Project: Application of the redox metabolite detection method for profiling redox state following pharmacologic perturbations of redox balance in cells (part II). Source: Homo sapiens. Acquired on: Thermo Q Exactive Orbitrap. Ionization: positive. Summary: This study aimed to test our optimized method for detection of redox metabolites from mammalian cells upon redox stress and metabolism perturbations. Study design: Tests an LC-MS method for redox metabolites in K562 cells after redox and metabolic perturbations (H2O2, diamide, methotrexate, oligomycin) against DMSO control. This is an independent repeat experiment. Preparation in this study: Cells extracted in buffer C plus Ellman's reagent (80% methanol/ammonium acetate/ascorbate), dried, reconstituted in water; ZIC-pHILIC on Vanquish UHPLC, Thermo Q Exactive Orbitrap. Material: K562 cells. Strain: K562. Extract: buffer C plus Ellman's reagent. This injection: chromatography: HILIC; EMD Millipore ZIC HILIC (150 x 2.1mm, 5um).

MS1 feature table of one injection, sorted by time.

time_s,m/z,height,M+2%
387,445.978,7.4e4,-
387,167.082,5.7e4,-
387,225.098,5.6e4,-
387,87.092,5.3e4,-
387,126.091,5.1e4,-
389,190.107,8.3e5,-
389,367.197,2.4e5,-
389,143.081,2.3e5,-
389,806.941,1.9e5,-
389,391.026,1.2e5,-
389,284.160,1.2e5,-
389,136.043,1.1e5,-
389,561.994,1.0e5,-
389,307.064,1.0e5,-
389,357.249,9.9e4,-
389,236.113,9.1e4,-
389,358.200,8.0e4,-
389,128.071,7.9e4,-
389,759.572,6.9e4,-
391,119.016,5.6e5,-
391,410.969,3.1e5,-
391,229.154,9.8e4,-
391,234.185,8.7e4,-
391,167.154,6.9e4,-
391,100.076,6.3e4,-
391,332.005,4.9e4,-
391,183.102,4.5e4,-
393,227.064,7.4e5,-
393,106.050,5.2e5,-
393,250.139,2.4e5,-
393,222.097,1.7e5,-
393,187.071,1.3e5,-
393,258.108,1.2e5,-
393,224.113,1.2e5,-
393,560.470,1.0e5,-
393,185.165,9.1e4,-
393,436.342,8.6e4,-
393,232.118,8.5e4,-
393,88.039,7.9e4,-
393,532.440,7.3e4,-
393,460.269,7.1e4,-
393,708.512,6.1e4,-
393,289.248,5.5e4,-
393,171.101,4.6e4,-
395,284.197,7.1e5,-
395,121.040,2.9e5,-
395,192.024,2.2e5,-
395,383.399,1.8e5,-
395,340.267,1.5e5,-
395,188.092,1.1e5,-
395,170.081,1.0e5,-
395,464.373,1.0e5,-
395,149.117,6.8e4,-
395,267.155,6.5e4,-
395,194.140,5.9e4,-
395,261.242,5.5e4,-
395,157.097,4.9e4,-
397,188.055,4.1e5,-
397,90.091,2.5e5,-
397,448.363,1.8e5,-
397,324.217,6.0e4,-
397,149.060,5.6e4,-
397,282.221,5.3e4,-
397,103.956,4.9e4,-
397,223.064,4.5e4,-
400,339.264,7.5e5,-
400,203.139,6.8e5,-
400,205.104,5.9e5,-
400,243.060,3.4e5,-
400,145.072,2.6e5,-
400,151.096,1.2e5,-
400,285.200,1.1e5,-
400,162.112,1.1e5,-
400,172.133,8.8e4,-
400,482.405,5.8e4,-
400,346.054,5.3e4,-
402,267.058,5.6e5,-
402,152.057,5.4e5,-
402,160.018,3.7e5,-
402,431.384,1.6e5,-
402,228.083,1.4e5,-
402,245.077,1.4e5,-
402,213.084,1.4e5,-
402,118.122,1.3e5,-
402,217.068,1.1e5,-
402,74.024,6.9e4,-
402,111.055,6.4e4,-
402,664.462,6.0e4,-
402,217.155,5.9e4,-
402,209.154,5.8e4,-
402,434.334,5.0e4,-
402,242.158,4.8e4,-
402,474.379,4.7e4,-
402,139.112,4.6e4,-
404,190.071,1.7e5,-
404,198.124,1.4e5,-
404,174.014,1.2e5,-
404,214.119,9.1e4,-
404,237.108,6.6e4,-
404,364.136,6.3e4,-
404,128.954,5.7e4,-
404,195.996,5.4e4,-
404,141.091,4.9e4,-
404,123.117,4.5e4,-
404,173.092,4.5e4,-
406,261.144,5.4e5,-
406,165.066,1.9e5,-
406,295.128,1.5e5,-
406,102.128,1.3e5,-
408,248.076,5.3e5,-
408,168.066,8.0e4,-
408,358.295,6.6e4,-
408,167.107,5.8e4,-
408,122.071,5.4e4,-
408,758.220,5.3e4,-
408,383.217,4.7e4,-
410,130.086,9.4e5,-
410,194.102,1.4e5,-
410,194.067,1.1e5,-
410,158.118,7.0e4,-
410,129.066,6.7e4,-
410,169.134,6.7e4,-
410,184.044,5.9e4,-
410,170.129,5.7e4,-
410,141.139,5.4e4,-
410,227.114,5.1e4,-
410,155.118,5.1e4,-
413,204.087,3.5e5,-
413,204.030,3.5e5,-
413,440.943,1.5e5,-
413,186.076,1.4e5,-
413,178.123,1.2e5,-
413,216.049,1.1e5,-
413,126.103,1.0e5,-
413,357.177,1.0e5,-
413,244.129,9.4e4,-
413,154.134,8.5e4,-
413,360.362,8.4e4,-
413,235.092,7.7e4,-
413,575.130,7.6e4,-
413,212.105,7.0e4,-
413,145.170,7.0e4,-
413,759.571,6.9e4,-
413,304.248,6.9e4,-
413,218.139,6.9e4,-
413,747.608,6.7e4,-
413,150.112,6.7e4,-
413,158.027,6.4e4,-
413,225.084,6.3e4,-
413,154.086,6.0e4,-
413,285.181,5.9e4,-
413,482.405,5.9e4,-
413,193.134,5.7e4,-
413,252.087,5.6e4,-
413,611.183,5.6e4,-
413,333.334,5.6e4,-
413,117.139,5.4e4,-
413,128.071,5.4e4,-
413,186.160,5.2e4,-
413,224.113,4.9e4,-
415,194.048,7.8e5,-
415,257.074,6.3e5,-
415,244.079,5.3e5,-
415,282.083,4.8e5,-
415,77.091,4.4e5,-
415,356.218,3.7e5,-
415,216.030,3.0e5,-
415,118.082,2.9e5,-
415,162.050,2.6e5,-
415,288.203,2.0e5,-
415,411.285,1.9e5,-
415,144.102,1.5e5,-
415,391.284,1.3e5,-
415,270.058,1.2e5,-
415,176.038,1.2e5,-
415,83.060,1.2e5,-
415,358.233,1.1e5,-
415,155.082,1.1e5,-
415,532.385,1.1e5,-
415,314.138,1.1e5,-
415,146.027,1.0e5,-
415,273.048,9.9e4,-
415,309.128,9.6e4,-
415,210.061,9.6e4,-
415,126.055,9.1e4,-
415,789.618,9.0e4,-
415,172.170,8.7e4,-
415,212.085,8.7e4,-
415,118.080,8.3e4,-
415,222.108,7.7e4,-
415,438.379,7.7e4,-
415,176.092,7.7e4,-
415,238.086,7.5e4,-
415,199.071,7.5e4,-
415,228.123,7.0e4,-
415,236.072,6.7e4,-
415,123.097,6.6e4,-
415,477.152,6.5e4,-
415,376.059,6.4e4,-
415,546.400,6.3e4,-
415,147.092,6.2e4,-
415,252.108,6.2e4,-
415,304.175,6.1e4,-
415,174.128,6.0e4,-
415,744.589,5.9e4,-
415,249.080,5.9e4,-
415,220.133,5.6e4,-
415,298.096,5.5e4,-
415,290.123,5.3e4,-
415,140.082,5.2e4,-
415,718.572,5.2e4,-
415,225.196,5.0e4,-
415,253.180,5.0e4,-
415,149.060,4.6e4,-
417,244.094,6.4e5,-
417,217.082,2.6e5,-
417,119.083,1.8e5,-
417,146.081,1.6e5,-
417,266.076,1.3e5,-
417,278.123,1.1e5,-
417,226.025,8.3e4,-
417,239.064,7.6e4,-
417,172.133,6.9e4,-
417,239.100,6.9e4,-
417,158.165,6.6e4,-
417,284.099,6.1e4,-
417,391.128,6.0e4,-
417,814.630,5.9e4,-
417,170.085,5.5e4,-
417,212.164,5.3e4,-
419,175.023,2.1e5,-
419,197.005,6.5e4,-
421,153.041,1.5e5,-
421,197.053,1.1e5,-
421,172.097,1.0e5,-
421,403.230,8.7e4,-
421,145.097,8.5e4,-
421,261.242,6.7e4,-
424,127.050,5.3e5,-
424,120.066,4.8e5,-
424,174.998,2.7e5,-
424,170.117,2.6e5,-
424,175.071,2.3e5,-
424,238.074,1.3e5,-
424,158.045,1.3e5,-
424,208.169,1.2e5,-
424,234.097,9.3e4,-
424,237.108,8.7e4,-
424,216.098,7.0e4,-
424,131.118,5.8e4,-
424,142.123,4.7e4,-
426,163.133,2.2e5,-
426,136.022,1.6e5,-
426,294.054,1.4e5,-
426,125.071,1.2e5,-
426,300.122,1.0e5,-
426,305.120,9.0e4,-
426,214.099,8.4e4,-
426,74.060,8.0e4,-
426,173.092,7.0e4,-
426,158.118,6.9e4,-
426,143.040,6.4e4,-
426,110.071,5.7e4,-
426,101.060,4.8e4,-
426,91.054,4.7e4,-
428,199.180,5.7e5,-
428,217.118,5.2e5,-
428,310.176,5.1e5,-
428,213.059,4.5e5,-
428,270.144,2.3e5,-
428,335.033,1.8e5,-
428,171.090,1.3e5,-
428,119.086,1.3e5,-
428,257.124,1.2e5,-
428,235.169,1.1e5,-
430,116.103,5.1e5,-
430,245.149,4.2e5,-
430,352.061,3.1e5,-
430,122.096,2.2e5,-
430,808.143,2.2e5,-
430,131.162,1.6e5,-
430,462.146,1.3e5,-
430,576.410,1.2e5,-
432,231.134,9.5e5,-
432,368.166,9.4e5,-
432,384.144,8.3e5,-
432,786.163,5.6e5,-
432,135.102,3.9e5,-
432,354.202,3.5e5,-
432,234.982,3.3e5,-
432,228.232,2.9e5,-
432,75.076,2.8e5,-
432,253.115,2.8e5,-
432,199.169,2.1e5,-
432,378.996,1.9e5,-
432,269.080,1.8e5,-
432,297.079,1.8e5,-
432,154.026,1.5e5,-
432,418.961,1.2e5,-
432,270.217,1.2e5,-
432,272.137,6.4e4,-
434,228.086,8.8e5,-
434,116.077,5.0e5,-
434,116.058,4.3e5,-
434,121.081,3.9e5,-
434,162.998,3.0e5,-
434,115.901,2.9e5,-
434,116.097,2.3e5,-
434,219.019,2.2e5,-
434,442.070,2.1e5,-
434,236.998,2.0e5,-
434,116.088,1.9e5,-
434,116.092,1.9e5,-
434,444.068,1.8e5,-
434,406.125,1.6e5,-
434,390.148,1.5e5,-
434,103.956,9.7e4,-
437,152.047,8.1e5,-
437,160.097,5.2e5,-
437,116.056,4.6e5,-
437,177.127,2.3e5,-
437,448.991,1.9e5,-
437,409.269,1.9e5,-
437,139.056,1.6e5,-
437,498.280,1.5e5,-
437,232.137,1.3e5,-
437,227.114,1.3e5,-
437,448.085,1.0e5,-
439,211.105,6.3e5,-
439,192.074,5.2e5,-
439,116.085,4.0e5,-
439,249.185,3.6e5,-
439,116.080,3.5e5,-
439,536.165,2.9e5,-
439,597.111,2.5e5,-
439,455.170,2.3e5,-
439,143.082,1.9e5,-
439,151.096,1.6e5,-
439,210.196,1.6e5,-
439,163.075,1.5e5,-
439,179.107,1.3e5,-
439,83.060,1.3e5,-
439,203.223,8.4e4,-
441,371.150,2.5e5,-
441,171.138,2.3e5,-
441,144.102,2.3e5,-
441,448.363,2.2e5,-
441,172.120,2.0e5,-
441,378.139,1.8e5,-
441,237.196,1.7e5,-
441,97.991,1.6e5,-
441,125.071,1.5e5,-
441,372.959,1.5e5,-
441,532.384,1.5e5,-
441,394.940,1.4e5,-
441,270.058,1.4e5,-
441,787.601,1.3e5,-
441,782.564,1.3e5,-
441,363.089,1.3e5,-
441,120.056,1.2e5,-
441,746.603,1.0e5,-
441,703.572,7.6e4,-
441,167.154,7.3e4,-
441,151.112,7.2e4,-
443,182.072,4.0e5,-
443,171.090,3.6e5,-
443,154.044,2.5e5,-
443,191.164,1.6e5,-
443,123.055,1.4e5,-
443,762.588,1.3e5,-
443,166.086,1.2e5,-
443,109.076,1.2e5,-
443,576.409,1.2e5,-
443,187.108,1.1e5,-
443,300.201,1.1e5,-
443,86.060,1.0e5,-
443,288.203,9.6e4,-
443,496.145,9.3e4,-
443,218.102,8.9e4,-
443,301.031,8.8e4,-
443,560.469,8.5e4,-
443,375.042,8.4e4,-
443,230.095,7.9e4,-
443,227.175,6.6e4,-
445,145.099,6.6e5,-
445,285.058,5.0e5,-
445,126.103,3.8e5,-
445,121.065,3.2e5,-
445,183.078,3.1e5,-
445,219.097,3.0e5,-
445,171.075,2.3e5,-
445,142.096,2.2e5,-
445,381.179,2.0e5,-
445,191.105,1.9e5,-
445,236.072,1.7e5,-
445,208.169,1.7e5,-
445,344.133,1.5e5,-
445,310.150,1.3e5,-
445,137.060,1.3e5,-
445,385.219,1.2e5,-
